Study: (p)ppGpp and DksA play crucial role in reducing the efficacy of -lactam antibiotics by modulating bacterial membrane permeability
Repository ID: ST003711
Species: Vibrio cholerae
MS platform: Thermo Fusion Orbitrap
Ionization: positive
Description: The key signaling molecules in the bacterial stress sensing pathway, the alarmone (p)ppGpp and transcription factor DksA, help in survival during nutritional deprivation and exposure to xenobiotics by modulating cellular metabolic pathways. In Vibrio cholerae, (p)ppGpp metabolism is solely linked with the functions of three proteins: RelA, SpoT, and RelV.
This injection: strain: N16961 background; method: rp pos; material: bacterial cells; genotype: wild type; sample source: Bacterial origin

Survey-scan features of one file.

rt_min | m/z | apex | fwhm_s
9.26 | 161.0961 | 1.4e4 | 11
9.26 | 307.1516 | 1.4e4 | 18
9.26 | 162.9737 | 1.3e4 | 53
9.26 | 151.1481 | 1.1e4 | 16
9.29 | 185.0961 | 4.0e4 | 11
9.29 | 121.1013 | 3.2e4 | 11
9.29 | 292.2847 | 2.4e4 | 509
9.29 | 504.3062 | 2.2e4 | 25
9.29 | 241.1799 | 1.8e4 | 19
9.29 | 409.7072 | 1.8e4 | 32
9.32 | 245.1147 | 4.2e4 | 7
9.32 | 393.2975 | 2.6e4 | 26
9.32 | 319.2844 | 1.7e4 | 445
9.32 | 282.2793 | 1.3e4 | 57
9.32 | 478.3683 | 8.6e3 | 16
9.35 | 150.1125 | 4.6e4 | 72
9.35 | 205.1223 | 4.3e4 | 11
9.35 | 284.2277 | 3.5e4 | 142
9.35 | 183.1380 | 2.6e4 | 49
9.35 | 263.1641 | 2.2e4 | 32
9.35 | 317.7932 | 1.8e4 | 30
9.35 | 121.0165 | 1.6e4 | 87
9.35 | 468.0772 | 1.5e4 | 21
9.35 | 413.2665 | 1.1e4 | 16
9.38 | 207.1377 | 1.7e4 | 35
9.38 | 175.1329 | 1.5e4 | 352
9.40 | 393.1886 | 2.9e4 | 14
9.40 | 317.5424 | 1.9e4 | 40
9.43 | 329.0054 | 3.8e4 | 7
9.43 | 327.0082 | 3.1e4 | 7
9.43 | 382.2099 | 2.9e4 | 7
9.43 | 405.2864 | 2.9e4 | 7
9.46 | 824.6012 | 3.6e4 | 7
9.46 | 553.3709 | 1.7e4 | 9
9.49 | 456.0857 | 1.7e4 | 40
9.52 | 186.2216 | 3.0e4 | 7
9.52 | 213.1486 | 1.6e4 | 32
9.52 | 118.0686 | 1.1e4 | 23
9.55 | 425.1571 | 4.4e4 | 7
9.55 | 237.1847 | 3.4e4 | 11
